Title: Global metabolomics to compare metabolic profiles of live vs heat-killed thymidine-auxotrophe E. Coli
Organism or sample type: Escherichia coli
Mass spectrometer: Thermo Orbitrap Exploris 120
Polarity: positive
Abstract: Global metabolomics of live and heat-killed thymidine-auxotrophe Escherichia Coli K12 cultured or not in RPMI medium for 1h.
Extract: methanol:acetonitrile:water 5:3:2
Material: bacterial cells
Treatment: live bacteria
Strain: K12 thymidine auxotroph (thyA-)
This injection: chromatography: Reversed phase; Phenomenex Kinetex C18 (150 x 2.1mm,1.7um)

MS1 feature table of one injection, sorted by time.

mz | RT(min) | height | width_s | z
145.954 | 3.75 | 7.1e5 | 3 | -
83.060 | 3.75 | 6.7e5 | 2 | -
320.887 | 3.75 | 4.9e5 | 2 | -
83.536 | 3.75 | 4.8e5 | 2 | -
211.010 | 3.75 | 4.5e5 | 2 | -
157.988 | 3.75 | 4.5e5 | 2 | -
104.030 | 3.75 | 4.3e5 | 3 | -
121.023 | 3.75 | 4.1e5 | 2 | -
120.526 | 3.75 | 4.0e5 | 3 | -
208.015 | 3.75 | 4.0e5 | 2 | -
131.035 | 3.75 | 3.8e5 | 2 | -
286.892 | 3.75 | 3.8e5 | 2 | -
101.010 | 3.75 | 3.5e5 | 4 | -
102.533 | 3.75 | 3.5e5 | 2 | -
83.037 | 3.75 | 3.1e5 | 2 | -
70.991 | 3.75 | 3.1e5 | 2 | -
79.018 | 3.75 | 2.9e5 | 3 | -
255.939 | 3.75 | 2.8e5 | 2 | -
409.309 | 3.75 | 2.6e5 | 2 | 2
210.013 | 3.75 | 2.5e5 | 2 | -
83.039 | 3.75 | 2.5e5 | 2 | -
326.920 | 3.75 | 2.4e5 | 4 | -
98.961 | 3.75 | 2.4e5 | 4 | -
121.534 | 3.75 | 2.2e5 | 2 | -
411.797 | 3.75 | 2.1e5 | 1 | -
354.136 | 3.75 | 2.0e5 | 3 | -
130.035 | 3.75 | 2.0e5 | 3 | -
144.957 | 3.75 | 1.8e5 | 2 | -
189.489 | 3.75 | 1.8e5 | 3 | -
512.822 | 3.75 | 1.7e5 | 3 | -
206.018 | 3.75 | 1.5e5 | 4 | -
213.010 | 3.75 | 1.3e5 | 2 | -
439.813 | 3.75 | 1.2e5 | 3 | -
200.972 | 3.75 | 7.8e5 | 6 | -
143.981 | 3.75 | 7.2e5 | 3 | -
143.997 | 3.75 | 6.0e5 | 2 | -
91.028 | 3.75 | 5.7e5 | 2 | -
291.885 | 3.75 | 5.1e5 | 2 | -
69.994 | 3.75 | 5.1e5 | 3 | -
395.778 | 3.75 | 5.0e5 | 3 | -
91.006 | 3.75 | 4.9e5 | 2 | -
112.967 | 3.75 | 4.9e5 | 2 | -
417.294 | 3.75 | 4.4e5 | 2 | 2
190.978 | 3.75 | 4.3e5 | 2 | -
312.943 | 3.75 | 3.9e5 | 2 | -
307.900 | 3.75 | 3.8e5 | 2 | -
163.965 | 3.75 | 3.5e5 | 3 | -
102.509 | 3.75 | 3.4e5 | 1 | -
139.018 | 3.75 | 3.1e5 | 3 | -
182.022 | 3.75 | 3.0e5 | 3 | -
327.918 | 3.75 | 2.5e5 | 2 | -
168.016 | 3.75 | 2.4e5 | 3 | -
394.230 | 3.75 | 2.3e5 | 2 | -
387.792 | 3.75 | 2.3e5 | 2 | 2
133.974 | 3.75 | 2.3e5 | 2 | -
393.771 | 3.75 | 2.2e5 | 3 | -
142.984 | 3.75 | 2.1e5 | 3 | -
385.725 | 3.75 | 2.1e5 | 3 | -
74.531 | 3.75 | 1.9e5 | 3 | -
331.915 | 3.75 | 1.9e5 | 4 | -
124.964 | 3.75 | 1.9e5 | 3 | -
103.087 | 3.75 | 1.9e5 | 2 | -
399.740 | 3.75 | 1.8e5 | 1 | -
399.259 | 3.75 | 1.8e5 | 1 | -
100.957 | 3.75 | 1.6e5 | 3 | -
131.055 | 3.75 | 1.5e5 | 2 | -
74.033 | 3.75 | 1.5e5 | 2 | -
289.927 | 3.75 | 1.4e5 | 2 | -
388.730 | 3.75 | 1.3e5 | 2 | -
372.717 | 3.76 | 6.9e5 | 3 | 2
386.732 | 3.76 | 5.9e5 | 4 | 2
396.279 | 3.76 | 5.1e5 | 2 | -
101.012 | 3.76 | 4.9e5 | 3 | -
332.911 | 3.76 | 4.8e5 | 2 | -
285.894 | 3.76 | 4.5e5 | 3 | -
82.022 | 3.76 | 4.4e5 | 3 | -
123.049 | 3.76 | 4.3e5 | 2 | -
154.486 | 3.76 | 3.9e5 | 2 | -
141.049 | 3.76 | 3.6e5 | 2 | -
174.999 | 3.76 | 3.5e5 | 1 | -
97.969 | 3.76 | 3.2e5 | 4 | -
394.238 | 3.76 | 3.1e5 | 3 | -
144.989 | 3.76 | 2.7e5 | 3 | -
313.929 | 3.76 | 2.7e5 | 4 | -
163.491 | 3.76 | 2.6e5 | 2 | -
169.984 | 3.76 | 2.3e5 | 3 | -
160.984 | 3.76 | 2.2e5 | 6 | -
176.492 | 3.76 | 2.1e5 | 3 | -
326.937 | 3.76 | 1.9e5 | 3 | -
252.973 | 3.76 | 1.8e5 | 7 | -
252.460 | 3.76 | 1.8e5 | 4 | -
399.287 | 3.76 | 1.7e5 | 2 | -
88.004 | 3.76 | 1.4e5 | 3 | -
129.979 | 3.76 | 1.3e5 | 3 | -
103.032 | 3.76 | 1.2e5 | 3 | -
394.775 | 3.76 | 4.0e5 | 2 | 2
393.230 | 3.76 | 3.3e5 | 2 | -
407.246 | 3.76 | 2.2e5 | 2 | -
92.522 | 3.76 | 1.3e5 | 3 | -
91.009 | 3.77 | 6.5e5 | 2 | -
224.012 | 3.77 | 6.0e5 | 4 | -
120.536 | 3.77 | 4.5e5 | 4 | -
70.013 | 3.77 | 3.6e5 | 2 | -
177.981 | 3.77 | 3.3e5 | 3 | -
98.016 | 3.77 | 3.2e5 | 2 | -
118.017 | 3.77 | 2.4e5 | 4 | -
407.825 | 3.77 | 2.2e5 | 3 | -
96.961 | 3.77 | 1.8e5 | 3 | -
131.033 | 3.77 | 1.4e5 | 4 | -
183.488 | 3.77 | 1.3e5 | 2 | -
305.899 | 3.77 | 7.0e5 | 3 | -
197.037 | 3.77 | 4.8e5 | 11 | -
119.515 | 3.77 | 3.3e5 | 3 | -
200.000 | 3.77 | 3.0e5 | 8 | -
193.006 | 3.77 | 2.6e5 | 3 | -
175.480 | 3.77 | 2.4e5 | 2 | -
120.037 | 3.77 | 2.3e5 | 8 | -
129.525 | 3.77 | 2.2e5 | 3 | -
155.987 | 3.77 | 2.2e5 | 7 | -
133.975 | 3.77 | 2.1e5 | 7 | -
92.004 | 3.77 | 2.0e5 | 3 | -
322.883 | 3.77 | 2.0e5 | 3 | -
249.957 | 3.77 | 1.9e5 | 5 | -
118.538 | 3.77 | 1.9e5 | 2 | -
161.995 | 3.77 | 1.8e5 | 3 | -
271.894 | 3.77 | 1.6e5 | 3 | -
166.983 | 3.77 | 1.4e5 | 3 | -
214.004 | 3.77 | 1.4e5 | 2 | -
131.035 | 3.78 | 6.4e5 | 4 | -
119.514 | 3.78 | 4.5e5 | 2 | -
131.022 | 3.78 | 3.9e5 | 4 | -
129.536 | 3.78 | 3.8e5 | 4 | -
191.001 | 3.78 | 3.5e5 | 2 | -
157.974 | 3.78 | 2.9e5 | 3 | -
89.011 | 3.78 | 2.8e5 | 1 | -
101.012 | 3.78 | 2.8e5 | 2 | -
196.994 | 3.78 | 2.6e5 | 5 | -
183.982 | 3.78 | 2.6e5 | 3 | -
215.980 | 3.78 | 2.5e5 | 4 | -
179.985 | 3.78 | 2.1e5 | 2 | -
153.959 | 3.78 | 2.1e5 | 3 | -
96.011 | 3.78 | 2.0e5 | 2 | -
155.975 | 3.78 | 2.0e5 | 5 | -
193.504 | 3.78 | 1.8e5 | 2 | -
193.999 | 3.78 | 1.8e5 | 4 | -
341.924 | 3.78 | 1.6e5 | 4 | -
200.996 | 3.78 | 7.0e5 | 21 | -
149.988 | 3.78 | 4.5e5 | 5 | -
175.492 | 3.78 | 3.7e5 | 4 | -
203.022 | 3.78 | 3.3e5 | 5 | -
142.959 | 3.78 | 2.9e5 | 17 | -
150.996 | 3.78 | 1.8e5 | 5 | -
288.892 | 3.78 | 1.8e5 | 3 | -
113.021 | 3.78 | 1.7e5 | 2 | -
196.017 | 3.78 | 6.0e5 | 14 | -
105.016 | 3.78 | 3.5e5 | 6 | -
117.530 | 3.78 | 2.6e5 | 13 | -
122.964 | 3.78 | 2.5e5 | 3 | -
166.954 | 3.78 | 2.2e5 | 2 | -
295.871 | 3.78 | 2.1e5 | 10 | -
213.946 | 3.78 | 2.0e5 | 4 | -
283.263 | 3.78 | 1.5e5 | 3 | -
137.964 | 3.78 | 1.3e5 | 2 | -
154.475 | 3.79 | 2.8e5 | 4 | -
142.967 | 3.79 | 2.8e5 | 5 | -
173.959 | 3.79 | 1.5e5 | 2 | -
133.927 | 3.79 | 1.5e5 | 5 | -
155.991 | 3.79 | 6.7e5 | 11 | -
213.983 | 3.79 | 5.1e5 | 5 | -
125.530 | 3.79 | 4.6e5 | 3 | -
137.038 | 3.79 | 3.2e5 | 2 | -
247.468 | 3.79 | 2.3e5 | 2 | -
277.860 | 3.79 | 2.2e5 | 7 | -
168.999 | 3.79 | 1.9e5 | 3 | -
117.024 | 3.80 | 2.9e5 | 2 | -
161.494 | 3.80 | 2.0e5 | 2 | -
170.961 | 3.80 | 2.9e5 | 6 | -
98.016 | 3.80 | 2.9e5 | 5 | -
202.016 | 3.80 | 2.2e5 | 16 | -
149.940 | 3.80 | 1.4e5 | 3 | -
131.930 | 3.81 | 4.2e5 | 5 | -
139.041 | 3.81 | 2.6e5 | 8 | -
320.883 | 3.81 | 1.6e5 | 14 | -
302.256 | 3.82 | 2.0e5 | 5 | -
114.967 | 3.83 | 4.2e5 | 18 | -
241.884 | 3.83 | 3.7e5 | 4 | -
199.975 | 3.83 | 2.9e5 | 3 | -
201.976 | 3.83 | 2.2e5 | 7 | -
176.013 | 3.83 | 1.9e5 | 11 | -
105.520 | 3.83 | 2.0e5 | 6 | -
114.558 | 3.83 | 1.8e5 | 4 | -
396.903 | 3.83 | 2.4e5 | 16 | -
89.011 | 3.83 | 2.2e5 | 13 | -
137.987 | 3.83 | 2.2e5 | 9 | -
91.028 | 3.83 | 1.9e5 | 9 | -
97.969 | 3.83 | 1.9e5 | 6 | -
139.018 | 3.83 | 1.5e5 | 6 | -
280.916 | 3.83 | 1.4e5 | 2 | -
87.004 | 3.84 | 7.7e5 | 29 | -
259.894 | 3.84 | 1.7e5 | 6 | -
